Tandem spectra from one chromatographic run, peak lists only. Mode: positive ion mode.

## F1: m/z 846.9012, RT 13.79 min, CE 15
(110.072 569)|(129.104 900)|(130.051 484)|(739.872 404)|(763.417 432)|
(765.168 422)|(769.751 761)|(786.448 373)|(789.445 407)|(815.595 584)|
(823.922 714)|(829.263 441)|(830.210 463)|(831.259 388)|(834.843 662)|
(837.900 1000)|(838.346 680)|(841.401 643)|(841.821 581)|(843.302 432)|
(844.106 379)|(844.771 444)

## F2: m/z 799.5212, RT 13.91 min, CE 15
(110.072 1000)|(129.102 894)|(130.049 362)|(169.062 218)|(197.128 202)|
(237.133 195)|(275.134 198)|(698.515 248)|(708.355 193)|(714.050 275)|
(718.779 227)|(727.386 194)|(749.718 216)|(750.582 210)|(755.481 224)|
(757.136 203)|(772.499 458)|(776.433 206)|(777.356 230)|(778.226 268)|
(781.386 191)|(783.070 227)

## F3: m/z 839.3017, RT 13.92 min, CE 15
(110.072 1000)|(129.100 401)|(129.103 242)|(130.051 306)|(136.077 222)|
(145.062 217)|(169.132 218)|(710.349 215)|(762.358 257)|(778.331 254)|
(785.820 227)|(812.924 373)|(816.754 222)|(817.137 272)|(817.267 271)|
(819.449 306)|(821.370 458)|(824.401 230)|(828.835 342)|(831.397 221)|
(836.233 439)|(837.392 475)

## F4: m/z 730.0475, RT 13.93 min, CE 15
(110.070 1000)|(129.102 618)|(130.051 307)|(153.105 151)|(155.083 226)|
(166.059 158)|(169.099 140)|(195.086 265)|(536.265 140)|(609.135 132)|
(612.952 141)|(618.989 160)|(626.158 148)|(636.300 177)|(677.114 190)|
(705.418 167)|(705.490 180)|(709.359 166)|(716.882 164)|(717.237 233)|
(720.767 148)|(722.916 232)

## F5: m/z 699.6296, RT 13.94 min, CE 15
(110.071 1000)|(115.089 271)|(129.101 926)|(130.051 337)|(167.119 235)|
(207.120 233)|(235.123 222)|(272.108 366)|(502.261 317)|(522.754 262)|
(619.380 220)|(625.318 362)|(633.366 246)|(645.978 339)|(650.337 323)|
(654.815 239)|(655.541 368)|(661.727 249)|(662.634 385)|(672.851 362)|
(676.696 469)|(684.671 310)

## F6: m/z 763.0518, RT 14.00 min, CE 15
(110.071 922)|(129.101 767)|(129.106 621)|(130.050 478)|(136.075 522)|
(281.047 456)|(283.047 711)|(538.764 450)|(598.578 461)|(606.335 456)|
(616.516 539)|(646.318 1000)|(686.393 605)|(686.589 650)|(713.905 811)|
(716.853 578)|(719.723 528)|(738.370 467)|(738.554 494)|(752.347 478)|
(757.613 611)|(759.603 594)

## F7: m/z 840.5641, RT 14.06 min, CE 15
(101.071 355)|(110.072 579)|(129.101 1000)|(136.074 317)|(231.123 509)|
(368.193 320)|(609.494 328)|(691.620 390)|(692.821 363)|(712.930 343)|
(719.870 474)|(723.506 410)|(735.630 363)|(773.150 390)|(787.662 558)|
(788.500 343)|(797.507 334)|(807.379 526)|(819.200 390)|(820.696 355)|
(821.115 369)|(837.868 372)

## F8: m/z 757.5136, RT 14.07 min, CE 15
(110.072 91)|(129.104 107)|(147.065 258)|(207.031 108)|(221.083 299)|
(266.997 154)|(267.999 80)|(281.050 1000)|(282.052 358)|(283.049 120)|
(324.988 59)|(326.965 161)|(341.017 535)|(342.017 108)|(355.067 191)|
(400.981 84)|(415.032 57)|(415.042 65)|(429.084 155)|(503.100 91)|
(505.105 54)|(731.734 62)

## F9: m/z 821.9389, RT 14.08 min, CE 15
(110.072 773)|(136.076 541)|(159.094 567)|(200.105 691)|(344.961 727)|
(562.754 1000)|(678.751 412)|(720.190 412)|(722.788 423)|(766.268 567)|
(783.194 902)|(783.628 464)|(784.255 624)|(786.197 459)|(789.755 407)|
(798.204 557)|(805.443 464)|(810.199 505)|(813.518 546)|(819.077 469)|
(819.568 438)|(820.367 665)

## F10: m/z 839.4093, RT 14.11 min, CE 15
(110.071 662)|(129.102 573)|(138.983 485)|(149.035 580)|(194.891 404)|
(524.328 626)|(749.218 603)|(754.576 603)|(755.026 436)|(759.884 460)|
(768.380 1000)|(772.273 492)|(808.603 499)|(812.316 380)|(814.764 471)|
(819.048 797)|(821.636 860)|(832.162 482)|(833.142 529)|(835.193 557)|
(836.240 494)|(836.513 504)

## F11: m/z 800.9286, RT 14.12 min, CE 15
(110.071 1000)|(120.082 477)|(129.102 532)|(141.150 448)|(526.465 473)|
(543.752 540)|(635.341 435)|(646.930 431)|(691.475 452)|(708.347 477)|
(727.595 448)|(731.040 439)|(733.932 502)|(736.999 515)|(744.344 574)|
(752.860 427)|(756.393 540)|(769.580 713)|(783.125 486)|(790.096 903)|
(794.411 425)|(798.477 435)

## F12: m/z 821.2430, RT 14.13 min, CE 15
(120.079 534)|(129.102 838)|(136.075 817)|(197.127 626)|(622.671 692)|
(656.044 682)|(694.389 626)|(710.332 636)|(727.987 641)|(762.903 773)|
(763.020 547)|(763.292 926)|(765.893 659)|(769.829 599)|(771.376 701)|
(773.925 580)|(780.905 599)|(788.320 528)|(801.208 942)|(810.870 748)|
(812.963 1000)|(819.736 804)

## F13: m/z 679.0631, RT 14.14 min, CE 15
(129.103 767)|(222.123 531)|(353.727 458)|(488.778 326)|(495.262 370)|
(495.278 527)|(505.242 342)|(547.805 405)|(590.581 474)|(608.394 463)|
(609.839 495)|(627.103 358)|(638.524 905)|(640.084 542)|(641.286 469)|
(646.361 458)|(655.741 1000)|(655.944 332)|(656.357 368)|(658.333 474)|
(661.346 847)|(674.983 332)

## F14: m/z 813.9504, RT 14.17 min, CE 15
(101.086 568)|(110.072 693)|(129.103 687)|(160.814 445)|(182.933 390)|
(282.067 503)|(338.409 394)|(359.866 406)|(527.174 410)|(570.690 536)|
(636.478 423)|(694.110 442)|(706.664 455)|(737.312 1000)|(750.397 671)|
(764.813 426)|(769.634 761)|(783.343 439)|(795.494 397)|(806.410 465)|
(810.246 416)|(812.170 387)

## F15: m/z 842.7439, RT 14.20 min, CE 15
(110.071 855)|(120.080 710)|(129.103 1000)|(136.075 558)|(532.745 500)|
(625.072 567)|(763.103 487)|(763.407 625)|(764.958 808)|(772.115 607)|
(778.384 496)|(800.688 933)|(801.126 656)|(814.916 504)|(824.573 491)|
(828.617 571)|(832.887 487)|(837.269 504)|(838.431 527)|(838.651 495)|
(840.782 482)|(840.938 933)

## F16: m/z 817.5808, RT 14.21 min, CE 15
(119.047 615)|(129.067 610)|(666.103 566)|(681.495 852)|(692.614 681)|
(734.265 1000)|(747.729 561)|(750.857 747)|(779.889 846)|(780.438 593)|
(783.170 681)|(792.627 654)|(795.832 670)|(797.420 769)|(797.945 549)|
(798.759 571)|(805.572 555)|(806.972 912)|(812.615 626)|(815.663 539)|
(815.899 568)|(816.068 868)

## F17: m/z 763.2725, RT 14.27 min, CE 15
(110.071 1000)|(129.102 311)|(133.062 186)|(183.110 175)|(197.784 267)|
(226.119 186)|(490.230 168)|(512.548 285)|(615.806 175)|(646.680 204)|
(656.210 243)|(676.546 225)|(684.856 166)|(704.028 164)|(717.366 197)|
(719.952 234)|(740.337 242)|(747.915 192)|(749.709 203)|(750.212 203)|
(757.202 385)|(761.686 169)

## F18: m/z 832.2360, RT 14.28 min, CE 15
(120.080 180)|(129.102 215)|(147.065 201)|(207.030 115)|(208.033 109)|
(221.085 596)|(266.997 279)|(281.051 952)|(282.053 217)|(341.015 333)|
(355.068 1000)|(356.069 443)|(357.067 131)|(415.033 153)|(736.112 120)|
(772.052 106)|(773.854 127)|(782.587 113)|(799.974 134)|(810.411 110)|
(824.031 126)|(824.682 106)

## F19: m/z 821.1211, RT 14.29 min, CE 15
(110.072 749)|(129.103 728)|(136.076 506)|(185.090 937)|(249.123 476)|
(559.325 487)|(587.081 466)|(658.968 534)|(692.620 508)|(701.251 560)|
(706.493 675)|(706.506 692)|(748.653 508)|(750.631 471)|(751.399 461)|
(774.399 816)|(782.532 450)|(783.592 801)|(791.064 707)|(811.122 450)|
(816.095 1000)|(816.740 565)

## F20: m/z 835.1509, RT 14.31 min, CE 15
(102.101 458)|(110.072 827)|(129.102 452)|(177.839 481)|(221.084 1000)|
(281.048 616)|(283.048 683)|(309.982 463)|(343.013 525)|(355.066 598)|
(357.068 925)|(403.704 420)|(747.048 598)|(763.687 854)|(786.540 499)|
(795.327 656)|(798.655 690)|(815.993 447)|(825.609 732)|(831.273 674)|
(833.270 445)|(833.441 463)

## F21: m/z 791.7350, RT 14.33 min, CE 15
(115.087 383)|(120.081 389)|(129.101 680)|(184.166 385)|(231.124 495)|
(504.065 372)|(686.287 419)|(694.631 399)|(710.355 395)|(734.515 469)|
(740.261 392)|(746.644 405)|(746.904 395)|(748.178 419)|(772.657 1000)|
(773.928 392)|(782.977 412)|(783.896 635)|(785.917 435)|(787.391 375)|
(788.243 415)|(789.690 551)

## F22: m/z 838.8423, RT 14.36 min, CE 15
(110.071 1000)|(130.048 232)|(267.123 224)|(534.290 208)|(561.323 222)|
(566.101 208)|(676.166 279)|(683.985 231)|(747.897 206)|(771.319 258)|
(787.138 401)|(787.391 239)|(791.041 210)|(792.773 229)|(802.412 206)|
(806.005 204)|(806.431 283)|(809.356 214)|(832.156 416)|(833.594 210)|
(833.746 214)|(834.411 399)

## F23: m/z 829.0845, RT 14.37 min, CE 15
(129.103 374)|(147.066 314)|(198.124 223)|(221.085 499)|(266.997 428)|
(267.002 219)|(281.051 747)|(281.055 338)|(341.012 245)|(355.067 1000)|
(355.076 347)|(617.908 242)|(670.024 284)|(690.338 250)|(722.268 236)|
(736.187 268)|(744.726 236)|(769.653 327)|(787.036 225)|(819.518 259)|
(820.393 219)|(825.937 229)

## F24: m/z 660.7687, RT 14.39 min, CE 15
(119.991 271)|(121.078 290)|(126.133 300)|(129.102 1000)|(143.830 312)|
(157.016 451)|(198.905 283)|(216.840 383)|(234.019 285)|(265.298 275)|
(322.364 354)|(327.080 321)|(338.210 335)|(389.089 321)|(495.257 456)|
(551.330 344)|(638.928 306)|(655.749 451)|(656.146 319)|(657.715 532)|
(658.131 279)|(658.829 539)

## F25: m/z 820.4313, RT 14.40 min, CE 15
(110.072 444)|(120.081 663)|(129.104 862)|(136.072 486)|(136.076 1000)|
(141.104 472)|(183.113 410)|(185.090 535)|(256.127 498)|(327.165 725)|
(398.198 598)|(620.850 678)|(656.383 415)|(658.323 461)|(681.067 465)|
(705.325 454)|(706.524 469)|(735.072 405)|(759.214 465)|(784.055 527)|
(789.037 394)|(816.746 419)

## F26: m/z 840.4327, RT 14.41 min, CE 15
(129.101 785)|(488.868 415)|(650.425 444)|(729.153 519)|(736.877 533)|
(763.294 844)|(763.854 404)|(764.869 433)|(766.740 526)|(786.383 496)|
(794.156 507)|(800.058 467)|(804.420 415)|(806.171 430)|(807.346 719)|
(807.909 452)|(809.550 1000)|(810.206 541)|(818.584 771)|(824.888 700)|
(829.860 563)|(836.303 708)

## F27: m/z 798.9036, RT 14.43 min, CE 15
(110.072 565)|(129.104 910)|(130.050 818)|(136.075 1000)|(159.076 778)|
(186.121 634)|(498.685 678)|(633.202 771)|(643.326 579)|(679.688 665)|
(698.556 619)|(706.325 565)|(732.883 771)|(742.480 938)|(745.019 825)|
(762.810 619)|(774.159 585)|(777.093 718)|(781.309 725)|(786.192 638)|
(795.069 592)|(796.700 599)

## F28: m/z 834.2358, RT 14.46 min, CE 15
(105.081 324)|(110.072 357)|(129.101 363)|(190.855 284)|(207.032 272)|
(221.083 631)|(223.109 541)|(227.140 435)|(266.996 466)|(281.049 1000)|
(283.047 284)|(355.061 302)|(355.069 908)|(356.068 272)|(356.796 294)|
(357.068 558)|(508.694 331)|(519.755 381)|(801.456 942)|(810.360 571)|
(825.089 334)|(834.233 404)

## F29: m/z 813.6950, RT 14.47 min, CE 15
(110.070 977)|(120.081 803)|(129.102 1000)|(184.073 526)|(714.582 478)|
(720.586 530)|(756.054 595)|(761.966 664)|(764.664 564)|(773.022 466)|
(773.398 888)|(773.735 504)|(793.766 621)|(794.448 534)|(803.728 772)|
(804.192 737)|(805.970 509)|(806.474 491)|(806.872 797)|(807.924 496)|
(808.593 578)|(809.173 858)

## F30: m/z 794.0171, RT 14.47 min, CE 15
(110.071 634)|(129.101 543)|(154.178 1000)|(277.884 505)|(631.524 300)|
(637.355 370)|(706.621 458)|(706.731 245)|(706.852 262)|(737.086 265)|
(743.071 240)|(745.414 290)|(756.395 292)|(757.767 325)|(760.177 343)|
(773.413 270)|(777.393 514)|(778.592 300)|(784.165 255)|(786.160 555)|
(788.446 260)|(792.251 238)

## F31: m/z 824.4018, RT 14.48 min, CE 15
(129.103 1000)|(136.077 743)|(460.234 472)|(490.754 443)|(641.052 430)|
(644.336 549)|(661.333 608)|(678.427 464)|(700.565 447)|(720.374 600)|
(736.237 485)|(743.148 438)|(761.373 506)|(775.563 511)|(781.846 685)|
(794.682 587)|(804.623 459)|(814.869 498)|(816.648 455)|(817.911 426)|
(821.884 417)|(824.410 855)

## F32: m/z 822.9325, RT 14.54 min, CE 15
(105.127 731)|(110.072 748)|(113.982 1000)|(120.082 613)|(136.075 594)|
(149.887 526)|(159.090 533)|(190.778 520)|(199.107 449)|(225.278 617)|
(280.317 597)|(294.724 694)|(390.433 506)|(721.262 557)|(729.286 477)|
(778.788 543)|(783.907 851)|(786.499 611)|(787.267 566)|(791.878 454)|
(810.378 451)|(817.248 763)

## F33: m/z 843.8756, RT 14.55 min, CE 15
(110.072 850)|(120.083 555)|(129.103 552)|(136.077 501)|(224.854 607)|
(680.297 382)|(704.178 483)|(709.267 611)|(715.610 372)|(741.813 476)|
(769.896 417)|(785.380 469)|(787.255 392)|(793.369 465)|(799.401 1000)|
(800.909 667)|(805.075 444)|(812.802 458)|(813.097 576)|(828.646 382)|
(830.854 698)|(834.898 535)

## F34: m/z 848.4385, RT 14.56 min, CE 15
(110.072 1000)|(129.102 701)|(448.045 396)|(644.531 953)|(656.212 415)|
(690.350 438)|(707.031 415)|(735.143 524)|(749.564 485)|(763.530 422)|
(799.483 442)|(814.895 415)|(825.058 669)|(825.768 419)|(828.367 531)|
(828.776 475)|(838.827 392)|(840.881 428)|(843.921 529)|(845.288 419)|
(845.593 409)|(845.799 567)

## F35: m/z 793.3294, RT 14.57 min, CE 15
(110.069 680)|(129.102 1000)|(136.075 928)|(566.264 540)|(577.260 436)|
(623.325 400)|(684.458 436)|(703.631 584)|(712.789 492)|(722.395 456)|
(734.652 508)|(734.906 484)|(745.027 568)|(755.897 516)|(760.379 472)|
(763.287 612)|(765.325 484)|(769.574 492)|(787.039 423)|(789.383 494)|
(791.687 560)|(791.728 515)

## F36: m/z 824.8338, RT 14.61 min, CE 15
(129.102 702)|(136.077 865)|(262.285 692)|(562.311 543)|(602.293 486)|
(614.711 783)|(690.576 524)|(694.317 831)|(745.010 495)|(753.892 817)|
(758.658 490)|(762.594 827)|(774.925 1000)|(776.781 481)|(777.952 606)|
(780.497 754)|(791.833 476)|(796.878 543)|(806.064 538)|(814.617 576)|
(818.099 553)|(821.998 485)

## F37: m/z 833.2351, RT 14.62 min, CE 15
(129.102 222)|(147.064 193)|(221.084 595)|(222.084 178)|(266.998 243)|
(268.993 154)|(281.049 958)|(281.056 227)|(282.046 151)|(341.011 177)|
(341.020 232)|(355.069 1000)|(356.068 419)|(357.067 353)|(400.983 209)|
(674.357 173)|(724.657 146)|(785.070 166)|(805.991 149)|(829.956 152)|
(830.081 153)|(833.241 339)

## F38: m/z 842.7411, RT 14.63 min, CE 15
(110.072 385)|(129.101 897)|(650.754 371)|(706.650 457)|(718.354 460)|
(735.529 503)|(748.364 464)|(756.361 361)|(769.838 397)|(772.350 404)|
(774.913 457)|(788.303 444)|(796.110 454)|(803.202 361)|(809.409 623)|
(811.230 616)|(821.775 344)|(824.844 367)|(831.136 361)|(839.105 500)|
(839.625 1000)|(840.827 377)

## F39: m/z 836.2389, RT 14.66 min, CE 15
(100.032 532)|(110.073 444)|(112.902 690)|(129.102 731)|(131.915 532)|
(141.180 535)|(158.929 471)|(228.957 432)|(268.831 432)|(272.709 456)|
(281.048 492)|(293.192 450)|(435.103 441)|(671.512 586)|(746.941 432)|
(788.132 1000)|(802.693 681)|(813.043 888)|(815.556 559)|(817.567 565)|
(832.564 438)|(833.374 532)

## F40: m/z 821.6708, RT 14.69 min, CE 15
(110.071 433)|(120.081 821)|(129.103 987)|(136.075 1000)|(159.092 460)|
(226.119 367)|(702.664 373)|(712.645 370)|(722.347 373)|(734.521 376)|
(757.831 379)|(765.252 527)|(782.396 388)|(782.788 467)|(785.758 520)|
(787.256 423)|(793.987 427)|(805.855 446)|(814.707 397)|(815.120 416)|
(818.168 379)|(819.609 442)

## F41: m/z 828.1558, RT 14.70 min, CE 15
(110.071 659)|(129.101 1000)|(136.074 697)|(617.087 543)|(660.013 379)|
(673.858 379)|(688.345 453)|(698.623 379)|(706.121 355)|(729.206 402)|
(754.516 379)|(779.739 402)|(785.903 402)|(787.712 398)|(791.850 457)|
(793.753 422)|(809.171 410)|(818.426 402)|(820.422 402)|(824.098 477)|
(824.457 500)|(825.058 531)

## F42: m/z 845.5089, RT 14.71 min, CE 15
(110.070 613)|(120.078 667)|(136.077 638)|(613.353 828)|(634.698 669)|
(640.788 638)|(690.982 705)|(700.765 1000)|(722.488 840)|(738.417 957)|
(751.518 699)|(758.333 613)|(764.515 718)|(779.623 711)|(802.550 628)|
(803.065 669)|(803.502 957)|(820.332 656)|(821.151 693)|(823.170 914)|
(824.422 800)|(843.944 791)

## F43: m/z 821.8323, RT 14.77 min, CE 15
(110.071 526)|(129.102 653)|(136.077 914)|(201.123 515)|(602.157 710)|
(602.168 712)|(602.663 457)|(687.118 646)|(722.384 556)|(735.015 646)|
(749.152 502)|(752.908 481)|(761.339 691)|(770.264 622)|(772.075 532)|
(814.545 512)|(816.065 604)|(818.551 1000)|(818.807 559)|(818.883 553)|
(819.252 447)|(819.393 674)

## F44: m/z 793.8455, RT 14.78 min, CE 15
(110.072 862)|(120.081 827)|(129.102 1000)|(517.355 536)|(654.382 556)|
(655.856 781)|(696.802 525)|(721.368 635)|(721.569 587)|(732.373 521)|
(745.216 745)|(755.064 679)|(762.914 541)|(763.407 658)|(772.410 633)|
(777.195 617)|(777.520 714)|(782.747 536)|(783.856 571)|(785.763 893)|
(790.505 975)|(792.300 525)

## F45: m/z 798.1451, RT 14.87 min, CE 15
(120.081 780)|(129.102 691)|(136.075 717)|(141.101 654)|(213.087 553)|
(443.064 541)|(632.340 585)|(635.933 572)|(651.856 629)|(673.565 547)|
(681.358 1000)|(704.839 673)|(708.102 654)|(709.076 731)|(712.584 553)|
(717.592 648)|(718.118 547)|(740.378 692)|(774.530 755)|(788.390 553)|
(790.947 786)|(793.894 547)

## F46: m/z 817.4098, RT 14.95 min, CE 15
(108.947 707)|(110.070 601)|(120.080 640)|(129.104 616)|(129.143 791)|
(167.942 802)|(253.191 597)|(358.678 674)|(594.346 648)|(684.348 732)|
(689.005 615)|(752.148 615)|(760.670 630)|(779.569 919)|(779.905 882)|
(783.306 615)|(792.922 776)|(808.595 623)|(810.098 684)|(810.135 637)|
(811.425 851)|(814.807 1000)

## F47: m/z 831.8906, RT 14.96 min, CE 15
(129.103 136)|(147.065 256)|(207.032 191)|(221.085 698)|(266.998 242)|
(281.051 743)|(282.052 133)|(326.963 117)|(341.012 90)|(341.019 161)|
(355.068 1000)|(356.070 357)|(357.063 86)|(400.978 106)|(429.082 104)|
(639.017 85)|(742.202 80)|(774.062 106)|(781.377 83)|(815.712 90)|
(828.231 89)|(829.848 102)

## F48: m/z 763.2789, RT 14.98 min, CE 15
(110.070 386)|(120.080 926)|(129.104 1000)|(159.093 342)|(203.889 338)|
(226.116 342)|(281.052 651)|(625.329 371)|(707.642 331)|(708.872 327)|
(711.377 541)|(712.477 519)|(720.504 471)|(727.667 342)|(730.027 338)|
(742.063 555)|(754.018 441)|(757.990 375)|(758.875 489)|(759.047 342)|
(759.796 441)|(761.738 511)

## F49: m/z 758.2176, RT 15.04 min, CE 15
(129.100 51)|(147.066 248)|(149.047 51)|(195.818 53)|(207.032 206)|
(221.084 309)|(222.083 68)|(267.001 105)|(281.051 1000)|(282.050 289)|
(283.049 112)|(326.964 134)|(341.016 404)|(342.018 188)|(343.018 67)|
(355.069 153)|(415.033 123)|(415.041 55)|(429.086 106)|(430.082 55)|
(503.104 83)|(758.215 102)

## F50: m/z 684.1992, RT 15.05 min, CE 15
(147.066 312)|(207.031 149)|(207.036 136)|(221.084 357)|(266.997 241)|
(267.997 61)|(281.050 285)|(282.054 69)|(324.986 190)|(341.016 1000)|
(342.018 172)|(343.016 218)|(355.068 359)|(356.070 95)|(357.065 61)|
(400.979 95)|(401.983 57)|(429.084 375)|(429.096 92)|(430.088 210)|
(431.086 167)|(684.200 112)

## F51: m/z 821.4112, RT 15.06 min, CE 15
(110.072 500)|(119.048 544)|(120.080 923)|(129.101 629)|(136.078 945)|
(209.133 517)|(505.287 560)|(604.320 615)|(620.678 560)|(638.100 494)|
(646.224 577)|(711.334 582)|(713.712 709)|(777.160 1000)|(779.233 643)|
(787.415 593)|(788.379 500)|(809.918 588)|(812.974 698)|(817.693 511)|
(818.402 581)|(821.422 510)

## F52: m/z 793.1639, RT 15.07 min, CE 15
(110.072 904)|(136.076 1000)|(585.312 538)|(608.239 441)|(620.708 455)|
(654.083 407)|(659.270 417)|(665.959 538)|(693.387 620)|(700.681 668)|
(716.619 431)|(716.856 504)|(719.148 557)|(722.005 790)|(725.652 673)|
(728.893 455)|(729.820 659)|(751.366 412)|(753.828 596)|(766.912 581)|
(783.401 511)|(790.935 489)

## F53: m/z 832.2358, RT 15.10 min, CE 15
(108.080 61)|(147.065 265)|(207.032 269)|(221.084 701)|(222.088 70)|
(266.999 421)|(267.997 65)|(281.050 817)|(282.052 196)|(283.044 58)|
(283.050 74)|(318.383 64)|(326.963 148)|(341.016 341)|(342.017 86)|
(355.068 1000)|(356.069 384)|(357.064 188)|(415.032 142)|(429.087 118)|
(830.676 58)|(832.233 147)

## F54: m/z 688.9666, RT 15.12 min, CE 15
(101.072 891)|(129.103 1000)|(221.079 649)|(343.015 750)|(443.237 709)|
(576.718 821)|(585.009 917)|(585.219 848)|(592.941 795)|(630.356 657)|
(634.334 727)|(644.336 718)|(644.712 648)|(651.596 683)|(654.867 821)|
(657.572 718)|(658.711 778)|(675.141 692)|(678.892 761)|(686.567 945)|
(686.980 674)|(687.364 683)

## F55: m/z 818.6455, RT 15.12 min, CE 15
(120.079 494)|(125.869 737)|(129.104 717)|(136.076 1000)|(226.151 436)|
(325.231 474)|(666.363 599)|(694.765 511)|(700.627 474)|(740.802 516)|
(766.648 448)|(778.049 758)|(787.410 461)|(788.893 524)|(792.213 503)|
(801.518 537)|(802.381 750)|(803.849 490)|(809.043 427)|(811.513 537)|
(814.237 654)|(816.115 586)

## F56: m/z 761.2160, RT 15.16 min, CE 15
(147.064 479)|(148.069 178)|(207.032 207)|(221.083 484)|(222.084 251)|
(223.085 155)|(267.999 207)|(281.049 1000)|(282.051 750)|(283.049 876)|
(284.047 295)|(326.965 186)|(328.966 206)|(341.013 254)|(341.022 287)|
(342.015 296)|(343.013 550)|(343.023 192)|(417.032 224)|(429.085 149)|
(431.087 240)|(505.103 309)

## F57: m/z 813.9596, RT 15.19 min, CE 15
(104.052 423)|(120.081 519)|(129.105 784)|(136.076 436)|(155.085 463)|
(186.125 500)|(266.126 404)|(559.575 570)|(644.354 673)|(709.034 474)|
(720.792 1000)|(756.075 417)|(762.870 436)|(764.808 788)|(765.674 468)|
(767.981 603)|(778.111 641)|(780.183 500)|(790.119 462)|(791.744 462)|
(796.427 417)|(812.326 538)

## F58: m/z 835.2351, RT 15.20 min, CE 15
(147.064 178)|(207.034 140)|(221.083 511)|(222.083 320)|(223.081 250)|
(266.999 520)|(268.996 238)|(281.050 910)|(282.051 624)|(283.049 307)|
(341.017 341)|(342.018 180)|(343.013 283)|(355.068 843)|(356.065 342)|
(356.074 318)|(357.068 1000)|(358.066 321)|(400.980 142)|(402.982 171)|
(417.031 151)|(835.235 234)

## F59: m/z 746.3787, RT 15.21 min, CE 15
(120.082 568)|(129.103 1000)|(331.161 405)|(396.114 354)|(543.297 399)|
(546.886 371)|(624.147 410)|(630.356 500)|(633.387 388)|(639.811 629)|
(682.397 365)|(686.371 365)|(688.388 507)|(688.813 506)|(693.105 528)|
(700.042 399)|(712.588 765)|(713.708 382)|(720.995 624)|(722.883 422)|
(727.118 534)|(738.780 416)

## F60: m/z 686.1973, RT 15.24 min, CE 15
(147.066 437)|(207.034 308)|(208.034 240)|(221.084 641)|(222.084 374)|
(223.081 198)|(266.997 210)|(267.002 257)|(281.047 419)|(324.988 246)|
(326.986 186)|(341.016 1000)|(342.016 926)|(343.013 910)|(344.014 337)|
(355.065 229)|(356.068 308)|(357.064 255)|(429.087 388)|(430.085 472)|
(431.085 467)|(431.096 216)

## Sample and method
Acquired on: Waters SYNAPT G2-S
